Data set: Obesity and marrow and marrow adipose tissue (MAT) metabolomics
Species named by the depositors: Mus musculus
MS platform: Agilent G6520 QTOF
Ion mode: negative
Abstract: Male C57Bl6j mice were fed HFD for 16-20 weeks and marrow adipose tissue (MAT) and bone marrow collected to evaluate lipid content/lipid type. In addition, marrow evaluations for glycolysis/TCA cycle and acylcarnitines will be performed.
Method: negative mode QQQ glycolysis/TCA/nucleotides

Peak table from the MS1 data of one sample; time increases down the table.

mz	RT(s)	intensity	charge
281.253	1177	2.4e3	-
284.271	1177	1.6e3	-
335.051	1178	4.2e3	1
665.098	1178	3.4e3	1
681.073	1178	3.0e3	1
431.020	1178	2.8e3	1
333.044	1178	2.2e3	-
958.195	1178	1.6e3	-
973.166	1179	4.5e3	-
645.118	1179	3.6e3	1
995.149	1179	2.3e3	1
941.217	1179	1.7e3	-
979.174	1179	1.6e3	1
59.015	1186	2.5e3	-
957.192	1188	5.1e3	-
201.091	1188	4.7e3	-
973.165	1188	4.2e3	1
143.085	1188	3.7e3	-
59.015	1192	5.8e3	-
158.107	1193	1.9e3	-
957.192	1203	5.7e3	1
973.166	1203	4.8e3	1
995.147	1203	1.9e3	-
303.237	1203	1.6e3	-
189.090	1203	1.6e3	-
294.094	1204	4.6e3	-
351.042	1204	4.3e3	-
660.095	1204	3.2e3	-
941.218	1206	2.5e3	1
145.042	1206	1.7e3	-
114.058	1207	3.8e3	-
975.167	1209	1.6e3	1
159.116	1210	6.0e3	-
628.146	1210	5.0e3	-
203.106	1210	4.9e3	1
158.107	1210	2.4e3	-
123.045	1210	1.6e3	-
215.070	1210	1.6e3	-
201.091	1211	6.6e3	-
143.085	1211	5.7e3	-
157.100	1211	5.1e3	-
128.037	1212	2.9e3	-
117.021	1215	1.7e3	-
275.021	1216	4.4e3	-
766.842	1216	2.9e3	2
449.157	1216	1.9e3	-
205.038	1216	1.8e3	-
351.030	1219	3.5e3	-
59.015	1219	2.8e3	-
351.025	1223	2.1e3	-
172.960	1227	3.9e3	-
487.287	1227	2.0e3	-
154.948	1227	1.8e3	-
294.000	1227	1.6e3	-
294.997	1228	5.7e3	-
696.778	1228	1.9e3	2
232.927	1228	1.7e3	-
286.935	1230	3.1e3	-
270.963	1230	2.1e3	-
372.975	1230	1.7e3	-
213.004	1231	4.8e3	-
147.032	1231	3.4e3	-
427.017	1231	2.2e3	-
458.962	1231	1.7e3	-
421.007	1232	6.4e3	1
197.042	1232	4.7e3	-
442.989	1232	4.1e3	1
228.978	1232	3.5e3	-
427.014	1232	3.0e3	-
87.010	1232	2.2e3	-
464.970	1232	1.7e3	-
288.934	1232	1.7e3	-
505.097	1235	1.6e3	1
605.161	1236	4.0e3	1
621.134	1236	3.5e3	1
643.117	1236	2.2e3	-
85.031	1238	5.3e3	-
184.987	1239	4.4e3	-
605.161	1241	3.6e3	-
351.026	1241	1.9e3	-
128.037	1245	3.0e3	-
281.251	1245	2.3e3	-
279.236	1245	2.1e3	-
283.268	1246	6.9e3	1
232.927	1246	6.8e3	-
172.960	1246	6.4e3	-
286.916	1246	3.9e3	-
175.045	1246	3.1e3	-
288.913	1246	2.3e3	-
337.146	1246	1.9e3	-
208.937	1247	4.3e3	-
487.288	1247	3.4e3	-
154.949	1247	2.4e3	-
489.283	1247	1.9e3	-
329.036	1247	1.9e3	-
247.045	1247	1.9e3	-
461.273	1248	2.8e3	-
210.933	1249	1.7e3	-
313.065	1254	2.8e3	-
59.015	1256	4.5e3	-
329.041	1262	4.1e3	1
59.015	1263	4.9e3	-
313.069	1263	4.0e3	-
111.010	1263	3.2e3	-
129.021	1263	3.1e3	-
294.997	1264	1.7e3	-
59.015	1277	3.1e3	-
59.015	1283	2.5e3	-
255.235	1292	5.8e3	1
128.037	1292	2.3e3	-
59.015	1299	6.5e3	-
320.064	1300	3.0e3	-
247.044	1300	2.5e3	-
302.055	1300	2.1e3	-
286.915	1301	6.3e3	1
255.236	1301	6.0e3	1
283.268	1301	5.9e3	1
175.045	1301	3.6e3	1
154.949	1301	2.8e3	-
210.934	1301	2.5e3	-
208.937	1302	6.3e3	-
487.288	1302	3.8e3	1
128.037	1302	2.3e3	-
162.840	1302	2.1e3	-
160.844	1302	1.6e3	-
461.273	1303	2.9e3	1
364.893	1303	1.7e3	-
233.927	1303	1.7e3	-
345.010	1316	3.0e3	-
59.015	1319	6.1e3	-
442.023	1342	1.6e3	-
59.016	1365	6.8e3	-
59.016	1389	5.4e3	-
59.016	1402	3.4e3	-
255.237	1406	3.9e3	-
286.916	1406	3.5e3	-
343.999	1406	2.9e3	1
175.046	1406	2.7e3	-
232.928	1407	5.5e3	1
461.274	1407	1.8e3	-
172.960	1409	5.6e3	1
154.948	1409	2.3e3	-
210.934	1409	2.1e3	-
247.044	1409	1.9e3	-
487.288	1409	1.7e3	-
288.913	1410	2.0e3	-
175.045	1426	2.6e3	-
283.268	1427	4.6e3	1
255.236	1427	4.1e3	-
288.913	1427	2.2e3	-
461.273	1427	2.1e3	-
283.268	1440	4.3e3	-
255.236	1440	4.0e3	1
343.999	1440	2.0e3	-
487.289	1440	1.7e3	-
461.273	1440	1.7e3	-
505.994	1442	2.4e3	-
128.037	1444	1.7e3	-
191.022	1449	1.7e3	-
59.016	1450	5.5e3	-
255.236	1453	3.9e3	-
283.268	1454	4.7e3	1
128.037	1455	2.1e3	-
59.015	1462	3.8e3	-
248.976	1464	4.6e3	-
128.038	1470	2.1e3	-
283.268	1471	5.5e3	1
255.236	1471	4.9e3	1
59.015	1475	5.8e3	-
59.015	1482	4.5e3	-
288.913	1482	3.3e3	-
258.925	1482	2.4e3	-
247.044	1482	1.8e3	-
248.976	1483	5.5e3	-
336.903	1483	2.6e3	-
234.925	1484	1.6e3	-
255.236	1486	4.7e3	1
128.037	1487	2.3e3	-
283.267	1488	5.8e3	1
521.989	1488	2.2e3	-
59.016	1493	3.7e3	-
325.023	1493	1.5e3	-
248.976	1500	5.4e3	-
59.016	1500	3.0e3	-
258.924	1503	2.3e3	1
59.016	1511	2.7e3	-
210.935	1512	3.0e3	-
208.937	1513	6.4e3	-
396.869	1513	1.8e3	-
325.022	1515	1.5e3	-
258.925	1516	2.9e3	-
336.903	1517	3.1e3	-
292.895	1517	2.6e3	-
364.894	1517	2.6e3	1
312.911	1517	2.3e3	-
234.926	1517	2.0e3	-
288.914	1518	3.8e3	-
283.268	1520	4.6e3	1
255.237	1520	3.8e3	1
128.037	1520	1.6e3	-
